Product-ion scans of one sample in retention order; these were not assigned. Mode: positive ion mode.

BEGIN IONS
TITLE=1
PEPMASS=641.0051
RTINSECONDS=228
602.0240 999
603.0258 148
641.0057 101
540.0075 75
582.0135 70
518.0095 57
455.9832 32
END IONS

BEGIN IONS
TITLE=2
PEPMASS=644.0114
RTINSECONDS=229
602.0264 999
644.0076 751
582.0176 268
521.9984 175
637.9883 153
455.9836 130
639.9656 119
603.0266 116
601.9501 95
435.9871 93
END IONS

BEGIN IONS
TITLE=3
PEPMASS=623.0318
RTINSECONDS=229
540.0057 999
623.0314 977
477.9878 388
558.0165 324
475.9929 207
393.9708 190
455.9869 168
415.9706 138
413.9759 135
541.0083 115
END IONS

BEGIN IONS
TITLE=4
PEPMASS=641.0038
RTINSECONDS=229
602.0233 999
640.9971 122
603.0269 98
581.9931 59
540.0099 43
316.9716 38
518.0107 33
639.2250 32
END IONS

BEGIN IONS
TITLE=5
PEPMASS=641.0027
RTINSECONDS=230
602.0263 999
641.0024 189
603.0284 186
540.0057 119
582.0215 79
455.9810 54
517.9956 42
604.0226 39
159.1180 36
310.9935 35
END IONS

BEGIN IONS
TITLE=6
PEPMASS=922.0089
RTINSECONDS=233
922.0173 999
622.0333 115
573.4486 82
623.0333 62
140.0732 58
299.1496 58
302.9781 58
598.9993 57
303.1557 52
531.4230 51
END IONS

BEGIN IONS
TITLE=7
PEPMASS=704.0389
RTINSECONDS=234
644.0112 999
602.0275 168
645.0180 115
337.1991 58
601.8748 57
277.0231 52
622.0196 50
542.2713 48
640.9591 46
322.9248 45
END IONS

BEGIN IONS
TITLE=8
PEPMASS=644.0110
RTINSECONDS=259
602.0221 999
644.0113 549
582.0104 196
603.0284 196
455.9932 140
518.0093 138
540.0052 123
637.9733 93
521.9783 70
342.9600 58
END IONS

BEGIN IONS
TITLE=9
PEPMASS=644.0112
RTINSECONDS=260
602.0223 999
644.0101 958
562.0105 163
603.0281 135
639.9656 122
518.0129 98
310.9920 87
582.0314 81
455.9936 77
125.9904 75
END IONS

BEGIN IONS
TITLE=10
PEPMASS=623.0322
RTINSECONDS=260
540.0066 999
623.0329 981
477.9894 387
558.0161 349
475.9938 229
393.9712 218
455.9873 190
413.9767 137
415.9710 135
541.0086 120
END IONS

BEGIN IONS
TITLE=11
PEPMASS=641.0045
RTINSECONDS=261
602.0215 999
603.0225 162
582.0372 111
640.9968 84
518.0063 73
539.9955 47
398.9857 44
156.9900 40
541.0180 38
339.2209 34
END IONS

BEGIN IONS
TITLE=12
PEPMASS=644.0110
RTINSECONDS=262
602.0256 999
644.0087 539
540.0075 128
639.9881 112
582.0271 103
603.0347 95
581.9905 89
560.0070 83
393.9651 77
477.9939 75
END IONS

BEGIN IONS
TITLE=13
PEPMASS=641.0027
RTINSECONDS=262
602.0195 999
603.0262 148
641.0052 104
582.0076 95
455.9872 74
538.0085 61
601.9588 59
520.0456 58
478.9764 48
540.0188 42
END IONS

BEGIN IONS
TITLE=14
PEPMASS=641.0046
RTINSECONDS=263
602.0212 999
603.0297 158
641.0054 157
582.0231 62
540.0051 55
604.0220 48
583.0234 40
518.0119 36
581.9806 35
260.9898 34
END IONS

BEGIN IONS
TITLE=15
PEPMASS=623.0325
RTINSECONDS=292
540.0059 999
623.0319 932
477.9893 345
558.0162 323
393.9698 229
475.9925 223
455.9859 193
413.9763 143
415.9722 142
331.9536 122
END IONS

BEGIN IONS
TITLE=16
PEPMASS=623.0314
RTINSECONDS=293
540.0050 999
623.0313 916
477.9888 370
558.0161 335
475.9935 218
393.9698 204
455.9860 197
413.9741 153
415.9731 131
541.0070 118
END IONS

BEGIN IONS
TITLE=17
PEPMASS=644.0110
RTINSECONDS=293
602.0225 999
644.0104 879
603.0281 200
582.0175 132
640.9952 131
375.0693 93
517.9980 88
521.9995 84
245.1698 83
248.9809 81
END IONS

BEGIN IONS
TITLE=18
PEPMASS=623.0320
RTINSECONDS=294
540.0058 999
623.0322 983
477.9883 432
558.0160 350
475.9931 251
393.9704 230
455.9881 182
413.9766 165
415.9730 131
541.0080 130
END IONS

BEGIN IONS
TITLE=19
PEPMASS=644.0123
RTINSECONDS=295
602.0245 999
644.0123 787
603.0253 305
457.9772 130
393.9726 118
281.0990 105
538.0147 94
321.0495 91
518.0241 89
562.0066 84
END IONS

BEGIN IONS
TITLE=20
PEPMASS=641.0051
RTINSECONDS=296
602.0234 999
640.9984 291
540.0106 105
603.0301 98
190.0808 66
517.9888 65
553.2947 57
175.9825 55
359.2400 51
550.8026 48
END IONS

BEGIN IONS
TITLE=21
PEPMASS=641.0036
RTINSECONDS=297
602.0222 999
641.0020 255
603.0303 165
538.0070 140
393.9671 101
582.0186 94
622.0299 93
597.9594 76
374.9433 67
477.9915 66
END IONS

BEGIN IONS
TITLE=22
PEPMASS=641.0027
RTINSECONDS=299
602.0226 999
603.0297 152
641.0116 82
582.0118 77
194.0477 47
601.8301 44
393.9615 41
207.1217 39
419.2297 37
537.9902 36
END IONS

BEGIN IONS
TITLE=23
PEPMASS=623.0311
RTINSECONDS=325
540.0059 999
623.0321 842
477.9900 418
558.0172 330
475.9943 255
393.9708 246
455.9868 227
413.9770 176
415.9707 137
331.9533 136
END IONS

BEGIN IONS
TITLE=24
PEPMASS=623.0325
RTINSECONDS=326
540.0052 999
623.0318 931
477.9875 360
558.0161 348
393.9701 254
475.9925 236
455.9870 187
415.9716 154
413.9757 144
541.0081 138
END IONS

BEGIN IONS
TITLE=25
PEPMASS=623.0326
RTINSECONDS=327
540.0056 999
623.0327 915
477.9889 392
558.0167 326
475.9946 254
393.9697 235
455.9876 217
413.9768 150
415.9713 148
541.0091 137
END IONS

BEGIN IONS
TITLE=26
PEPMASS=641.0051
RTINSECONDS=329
602.0266 999
641.0023 282
337.2001 196
282.9460 139
603.0249 138
582.0217 135
372.9903 114
603.0600 110
136.0700 106
622.0349 91
END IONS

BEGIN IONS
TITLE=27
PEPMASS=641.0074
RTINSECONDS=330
602.0194 999
603.0168 187
641.0121 164
622.0306 134
535.9914 108
281.9849 97
375.7950 97
582.2084 92
249.9585 89
338.2081 89
END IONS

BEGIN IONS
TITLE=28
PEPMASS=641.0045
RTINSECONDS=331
602.0249 999
640.9998 233
603.0466 196
518.0007 168
603.0140 157
622.0349 152
582.0267 150
637.9724 149
341.2893 128
310.9745 119
END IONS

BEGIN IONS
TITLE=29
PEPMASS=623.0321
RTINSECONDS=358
540.0060 999
623.0312 928
477.9900 384
558.0173 321
475.9929 250
393.9698 241
455.9871 208
413.9769 165
415.9714 153
331.9532 125
END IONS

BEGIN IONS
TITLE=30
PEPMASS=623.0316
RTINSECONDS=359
540.0062 999
623.0325 956
477.9893 393
558.0165 307
475.9933 243
393.9712 236
455.9867 189
413.9765 151
541.0096 122
415.9725 115
END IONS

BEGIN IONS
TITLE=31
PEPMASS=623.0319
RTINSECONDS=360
540.0060 999
623.0320 941
477.9896 434
558.0157 348
475.9928 264
393.9705 244
455.9872 196
413.9745 143
415.9739 141
541.0070 113
END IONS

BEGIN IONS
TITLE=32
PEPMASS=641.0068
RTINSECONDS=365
602.0270 999
603.0103 229
497.2499 192
523.1696 183
561.2956 166
465.8487 163
339.2228 157
END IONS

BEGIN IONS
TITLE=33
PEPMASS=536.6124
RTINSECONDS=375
536.6124 999
284.3236 128
534.5833 69
261.1430 59
242.1022 58
353.0341 57
359.1134 57
178.0047 55
249.0632 54
384.9786 53
END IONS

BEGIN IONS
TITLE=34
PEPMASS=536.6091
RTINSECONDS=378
536.6127 999
284.3402 119
176.0616 58
254.1220 56
195.0942 55
END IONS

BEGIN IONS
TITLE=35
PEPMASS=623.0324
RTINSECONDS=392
540.0063 999
623.0324 886
477.9890 436
558.0187 334
475.9933 246
393.9708 244
455.9885 230
413.9777 170
415.9719 153
541.0062 122
END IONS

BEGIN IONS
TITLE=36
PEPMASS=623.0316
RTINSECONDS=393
540.0059 999
623.0319 993
477.9892 397
558.0160 348
393.9703 245
475.9929 241
455.9886 185
415.9737 179
413.9744 160
541.0074 129
END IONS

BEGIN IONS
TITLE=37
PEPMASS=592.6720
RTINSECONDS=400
592.6746 999
300.1296 89
271.0191 82
507.9794 70
211.1107 66
311.0759 62
193.0807 61
235.1115 60
340.3892 56
292.8691 55
END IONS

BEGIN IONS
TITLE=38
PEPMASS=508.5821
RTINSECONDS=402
508.5811 999
111.0574 66
140.9539 58
371.8070 55
195.1015 53
END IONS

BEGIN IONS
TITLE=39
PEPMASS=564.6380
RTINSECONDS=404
564.6409 999
561.3872 130
158.9650 90
312.3607 74
562.6277 72
276.2328 61
310.3027 60
188.0870 58
131.0824 56
445.7673 55
END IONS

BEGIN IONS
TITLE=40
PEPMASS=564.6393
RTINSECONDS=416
564.6444 999
284.3236 57
469.2311 57
238.8582 47
END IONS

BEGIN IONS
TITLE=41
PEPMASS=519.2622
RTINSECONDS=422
519.2606 999
307.1117 136
387.3317 68
251.0439 66
245.0135 46
99.0468 42
124.0893 42
217.0794 41
END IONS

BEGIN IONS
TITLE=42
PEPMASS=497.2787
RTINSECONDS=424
497.2799 999
441.2139 295
158.9666 112
442.2204 104
166.0726 78
307.0240 59
459.1695 52
120.0821 50
198.9713 50
240.9093 50
END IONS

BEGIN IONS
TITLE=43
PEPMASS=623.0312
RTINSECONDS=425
623.0319 999
540.0063 988
477.9887 426
558.0159 305
475.9932 283
393.9698 258
455.9868 239
331.9546 166
413.9782 156
415.9705 149
END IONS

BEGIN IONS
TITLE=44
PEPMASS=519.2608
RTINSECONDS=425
519.2599 999
307.1112 111
270.1498 54
251.0397 51
257.0888 50
239.0823 48
244.0753 45
293.1459 44
107.0166 42
420.2243 41
END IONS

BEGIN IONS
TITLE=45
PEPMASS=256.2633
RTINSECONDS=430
256.2618 999
116.1075 159
172.1668 47
172.0911 45
119.0846 42
159.1606 40
END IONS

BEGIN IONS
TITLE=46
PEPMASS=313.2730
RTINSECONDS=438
283.0309 999
225.0422 904
299.0617 865
266.9989 508
284.0326 330
226.0424 241
301.0583 196
207.0302 195
265.0185 195
227.0283 192
END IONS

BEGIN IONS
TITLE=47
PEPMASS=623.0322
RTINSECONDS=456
540.0057 999
623.0325 930
477.9886 417
558.0177 348
475.9935 221
393.9707 217
455.9871 208
413.9749 149
415.9712 126
541.0093 106
END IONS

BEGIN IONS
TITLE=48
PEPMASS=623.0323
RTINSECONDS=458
540.0052 999
623.0328 912
477.9894 372
558.0150 317
393.9712 235
475.9935 190
455.9885 189
415.9720 156
413.9769 131
541.0073 129
END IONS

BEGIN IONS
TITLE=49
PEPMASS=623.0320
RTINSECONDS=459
540.0053 999
623.0320 800
477.9887 384
558.0172 340
393.9699 239
475.9940 224
455.9861 189
413.9743 150
415.9734 142
541.0094 114
END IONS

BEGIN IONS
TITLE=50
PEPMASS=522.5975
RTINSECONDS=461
522.5916 999
268.2975 112
495.8337 72
296.3276 71
214.2499 61
114.0920 57
201.1268 55
191.0648 55
201.0820 54
270.3185 53
END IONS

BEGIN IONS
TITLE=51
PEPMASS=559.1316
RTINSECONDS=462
559.1309 999
223.0646 46
301.0597 40
224.0659 39
225.0569 37
227.0432 31
357.0686 28
299.0669 23
226.0379 18
226.0601 18
END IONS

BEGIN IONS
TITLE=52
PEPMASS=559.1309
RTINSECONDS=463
559.1309 999
357.0654 61
301.0638 53
225.0500 49
226.0464 42
300.0633 38
227.0451 35
287.0100 33
223.0647 30
224.0655 27
END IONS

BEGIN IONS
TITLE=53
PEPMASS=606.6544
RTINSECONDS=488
606.6537 999
267.2660 105
323.3328 88
352.3922 74
324.3349 63
268.2726 48
604.6365 48
109.1067 42
604.6931 39
340.3958 34
END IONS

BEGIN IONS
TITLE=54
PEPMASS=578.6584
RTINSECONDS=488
578.6569 999
576.6430 210
270.3124 147
326.3719 109
267.2780 83
519.2607 79
111.0852 70
153.1279 67
324.1843 62
184.9839 58
END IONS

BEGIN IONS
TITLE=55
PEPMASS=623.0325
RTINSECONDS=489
540.0067 999
623.0341 816
477.9897 401
558.0192 324
475.9946 227
455.9885 206
393.9716 200
413.9766 165
331.9535 134
541.0098 128
END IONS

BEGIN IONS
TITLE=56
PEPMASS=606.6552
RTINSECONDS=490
606.6531 999
323.3317 246
352.3918 113
325.3450 62
200.9479 56
590.6644 51
267.2642 49
284.3278 45
266.0396 44
149.1311 43
END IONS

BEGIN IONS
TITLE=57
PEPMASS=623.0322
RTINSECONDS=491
540.0059 999
623.0322 928
477.9888 405
558.0201 324
475.9926 232
393.9705 230
455.9871 202
415.9722 158
413.9755 156
541.0098 119
END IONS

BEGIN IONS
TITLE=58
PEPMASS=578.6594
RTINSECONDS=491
578.6533 999
576.6452 224
270.3117 120
268.3044 100
267.2701 86
324.3533 71
489.0824 61
295.3026 60
135.0063 55
348.7775 53
END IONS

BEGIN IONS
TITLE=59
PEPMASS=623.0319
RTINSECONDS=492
540.0048 999
623.0312 964
477.9884 413
558.0167 327
393.9702 235
475.9930 207
455.9870 164
415.9733 126
413.9758 125
620.7062 123
END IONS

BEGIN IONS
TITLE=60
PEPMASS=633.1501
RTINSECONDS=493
633.1508 999
357.0674 112
301.0591 74
225.0441 61
299.0618 57
223.0616 55
355.0686 53
285.0098 49
358.0663 47
300.0610 46
END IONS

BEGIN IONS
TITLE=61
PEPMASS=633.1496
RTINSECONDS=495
633.1503 999
357.0728 147
299.0583 117
301.0578 74
226.0413 66
242.8444 66
170.0294 59
269.9891 58
374.0821 58
263.8746 56
END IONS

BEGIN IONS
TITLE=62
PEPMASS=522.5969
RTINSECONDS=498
522.5944 999
284.3304 59
520.5815 48
270.3160 47
268.2926 33
296.3287 32
328.3538 32
321.2029 31
282.3179 28
238.1422 28
END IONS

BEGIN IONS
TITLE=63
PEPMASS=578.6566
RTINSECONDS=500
578.6553 999
576.6406 236
267.2693 138
296.3307 111
95.0855 90
184.8938 75
326.3780 75
243.9304 73
109.1043 72
270.3143 61
END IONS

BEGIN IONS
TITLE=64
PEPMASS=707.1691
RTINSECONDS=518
707.1694 999
357.0671 67
355.0699 50
356.0692 45
299.0638 42
223.0638 36
361.0263 36
300.0639 32
359.0280 31
360.0298 28
END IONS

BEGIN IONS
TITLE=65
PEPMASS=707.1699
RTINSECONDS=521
707.1670 999
360.0290 98
357.0657 96
299.0604 80
300.0631 64
355.0621 63
223.0607 63
361.0242 58
301.0597 56
359.0316 47
END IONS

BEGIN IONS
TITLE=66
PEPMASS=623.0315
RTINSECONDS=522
540.0052 999
623.0319 845
477.9877 413
558.0171 317
393.9689 257
475.9939 236
620.7054 231
455.9865 206
415.9705 156
331.9521 141
END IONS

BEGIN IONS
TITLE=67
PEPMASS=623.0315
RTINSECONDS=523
540.0059 999
623.0319 952
477.9886 402
558.0158 360
475.9930 270
393.9706 233
620.7057 227
455.9854 214
413.9771 168
331.9540 147
END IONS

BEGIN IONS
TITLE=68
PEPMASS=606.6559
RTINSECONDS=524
606.6575 999
323.3308 117
267.2645 93
604.6356 77
604.6711 76
296.3308 69
356.3957 66
352.3951 65
324.3421 65
590.6507 45
END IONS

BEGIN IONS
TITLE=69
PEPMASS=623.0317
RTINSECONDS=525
623.0323 999
540.0062 969
477.9896 385
558.0166 318
620.7059 315
475.9926 235
455.9863 228
393.9700 199
413.9753 132
415.9720 122
END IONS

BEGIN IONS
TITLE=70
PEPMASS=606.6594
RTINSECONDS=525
606.6553 999
267.2635 158
323.3312 127
296.3312 87
604.6744 75
352.3942 68
324.3407 63
326.3669 60
268.2751 55
327.3807 39
END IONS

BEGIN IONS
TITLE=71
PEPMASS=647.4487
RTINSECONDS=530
647.4408 999
340.3839 993
109.1052 830
391.2265 704
263.1615 528
247.0527 521
165.0555 503
295.2761 503
502.4076 503
490.3550 471
END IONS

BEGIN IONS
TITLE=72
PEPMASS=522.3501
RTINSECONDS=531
366.1712 999
309.1058 982
310.1087 971
328.3535 846
365.1754 796
520.5769 779
268.2958 655
165.0947 508
118.1271 429
252.8760 418
END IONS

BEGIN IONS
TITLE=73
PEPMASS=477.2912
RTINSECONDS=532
253.0413 999
309.1034 456
365.1693 296
254.0445 187
271.0531 120
310.1023 86
153.0737 53
147.1194 40
366.1721 39
177.0168 35
END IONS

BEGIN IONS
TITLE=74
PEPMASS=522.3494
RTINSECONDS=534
328.3550 999
270.3158 456
407.8196 456
520.5760 441
495.8369 385
254.0412 365
268.2935 365
239.9874 324
190.9051 319
155.0051 309
END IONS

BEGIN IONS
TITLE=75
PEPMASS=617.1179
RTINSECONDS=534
617.1182 999
540.0049 418
558.0118 349
300.0649 267
477.9823 230
301.0513 144
227.0341 143
224.0672 125
414.9589 125
475.9860 117
END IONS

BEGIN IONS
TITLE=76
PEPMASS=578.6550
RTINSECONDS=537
578.6566 999
576.6497 175
270.3130 132
300.3229 91
323.3258 79
271.3173 61
284.3314 61
326.3720 60
268.2971 55
576.6015 53
END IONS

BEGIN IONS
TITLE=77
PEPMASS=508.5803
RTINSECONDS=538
508.5803 999
356.3860 136
357.3909 33
284.3322 25
338.3770 25
256.3037 23
257.3041 12
505.3295 8
340.3984 7
371.7862 7
END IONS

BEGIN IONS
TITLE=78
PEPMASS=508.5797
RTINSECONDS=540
508.5803 999
356.3875 176
357.3916 32
284.3229 23
256.3034 17
338.3776 15
209.1250 11
272.2971 9
310.3421 9
111.0444 8
END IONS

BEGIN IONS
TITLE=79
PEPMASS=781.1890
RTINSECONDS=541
781.1893 999
355.0706 87
357.0684 79
299.0622 75
356.0704 70
223.0631 52
359.0286 48
361.0257 44
360.0302 38
300.0620 37
END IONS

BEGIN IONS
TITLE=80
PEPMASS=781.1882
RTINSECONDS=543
781.1885 999
361.0258 120
357.0674 109
299.0626 98
301.0596 94
355.0681 87
356.0679 86
184.0751 77
285.0108 63
373.0886 61
END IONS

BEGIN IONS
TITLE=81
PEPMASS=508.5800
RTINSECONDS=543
508.5814 999
356.3871 219
357.3868 72
284.3341 42
256.3005 41
338.3804 21
285.3367 13
272.2962 10
356.3439 10
451.2707 10
END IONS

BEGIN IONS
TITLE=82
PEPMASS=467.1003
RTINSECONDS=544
467.1010 999
129.0587 30
184.8999 29
300.3289 23
212.2425 22
223.1216 22
119.0823 21
185.0957 21
167.0539 20
375.2092 20
END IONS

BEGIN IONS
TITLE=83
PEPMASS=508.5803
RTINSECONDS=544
508.5816 999
356.3879 242
338.3719 32
357.3934 31
256.2955 26
284.3292 19
356.3278 9
254.2798 9
305.1675 9
282.3090 8
END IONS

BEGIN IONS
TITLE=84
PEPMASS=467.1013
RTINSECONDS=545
467.1050 999
356.3862 63
225.1123 59
153.0944 58
258.2629 57
225.0426 54
300.3318 52
310.3462 49
284.3312 48
269.0308 47
END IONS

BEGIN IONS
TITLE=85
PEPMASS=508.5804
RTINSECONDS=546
508.5815 999
356.3883 217
256.2953 45
357.3889 44
338.3807 36
284.3364 33
272.2909 17
285.3382 12
221.2420 9
184.8922 8
END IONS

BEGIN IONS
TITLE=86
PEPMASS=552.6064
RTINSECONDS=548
550.6277 999
552.6038 605
296.3300 529
297.3337 196
356.3869 152
534.5935 117
357.3865 104
300.3229 63
298.3409 60
272.2898 56
END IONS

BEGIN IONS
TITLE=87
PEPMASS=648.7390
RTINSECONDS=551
648.7333 999
646.7178 121
340.3953 109
519.3676 89
388.2560 60
593.6922 60
199.1685 55
287.1513 55
298.3513 54
408.4700 54
END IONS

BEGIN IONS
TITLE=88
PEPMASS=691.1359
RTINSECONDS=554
691.1360 999
223.0648 63
357.0657 55
355.0654 51
225.0488 48
300.0629 47
301.0551 44
299.0653 43
224.0647 39
429.1002 29
END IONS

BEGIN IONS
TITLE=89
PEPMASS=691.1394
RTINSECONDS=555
691.1366 999
299.0591 75
357.0666 67
301.0597 57
225.0630 49
224.0599 47
223.0633 45
300.0633 41
361.0263 35
356.0647 26
END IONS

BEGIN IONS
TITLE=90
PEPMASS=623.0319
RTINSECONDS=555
540.0056 999
623.0331 797
620.7056 596
477.9891 399
558.0157 324
393.9697 195
475.9930 184
455.9861 176
413.9748 153
415.9716 126
END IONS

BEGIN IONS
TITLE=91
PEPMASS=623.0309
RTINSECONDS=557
540.0051 999
623.0321 905
620.7076 664
477.9888 436
558.0174 311
475.9928 295
455.9886 245
393.9681 232
413.9760 189
415.9731 176
END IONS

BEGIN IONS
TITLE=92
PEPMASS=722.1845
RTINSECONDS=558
722.1895 999
239.0778 226
237.0745 209
357.0670 192
361.0157 192
355.0772 184
167.0578 173
356.0645 167
360.0253 147
359.0258 137
END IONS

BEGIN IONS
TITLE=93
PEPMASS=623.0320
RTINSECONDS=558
623.0322 999
540.0045 966
620.7068 706
477.9908 392
558.0156 370
393.9691 244
475.9923 229
455.9859 214
413.9770 165
415.9733 152
END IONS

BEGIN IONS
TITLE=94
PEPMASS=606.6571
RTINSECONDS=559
606.6592 999
299.0605 303
323.3293 223
267.2697 130
352.3881 112
604.6714 112
167.0570 102
296.3273 101
328.3542 80
359.0241 74
END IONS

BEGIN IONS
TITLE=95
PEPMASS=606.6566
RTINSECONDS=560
606.6525 999
267.2654 211
604.6728 179
296.3325 124
352.3914 117
340.3950 105
323.3297 96
297.3307 88
270.3141 75
284.3259 73
END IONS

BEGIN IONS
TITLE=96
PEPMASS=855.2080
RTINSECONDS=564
855.2072 999
355.0699 131
356.0698 127
357.0668 121
299.0606 94
223.0627 57
359.0271 55
300.0620 51
360.0296 47
371.1004 46
END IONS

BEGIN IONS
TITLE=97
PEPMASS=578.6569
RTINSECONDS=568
578.6561 999
300.3271 200
576.6489 186
301.3294 67
284.3260 66
324.3649 60
338.3732 43
340.3874 40
298.3435 39
562.6377 39
END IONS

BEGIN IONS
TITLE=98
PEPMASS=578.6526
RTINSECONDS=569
578.6555 999
300.3279 327
576.6470 166
296.3294 101
326.3797 97
295.2912 82
267.2701 80
301.3304 72
284.3335 64
324.3310 59
END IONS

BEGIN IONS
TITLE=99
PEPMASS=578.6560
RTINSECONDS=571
578.6565 999
300.3259 235
576.6447 197
270.3205 108
284.3307 74
295.2979 52
268.3000 51
324.3577 45
562.6160 45
301.3207 39
END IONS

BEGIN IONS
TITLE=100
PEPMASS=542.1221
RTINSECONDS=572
542.1218 999
539.6237 254
538.6202 202
301.0590 61
302.0598 56
301.3287 51
300.3241 42
300.0588 35
167.0537 34
500.2590 24
END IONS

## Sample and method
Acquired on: maXis
Sample: run type: blank; method: C18 reverse phase, ESI positive, maXis Q-TOF
Data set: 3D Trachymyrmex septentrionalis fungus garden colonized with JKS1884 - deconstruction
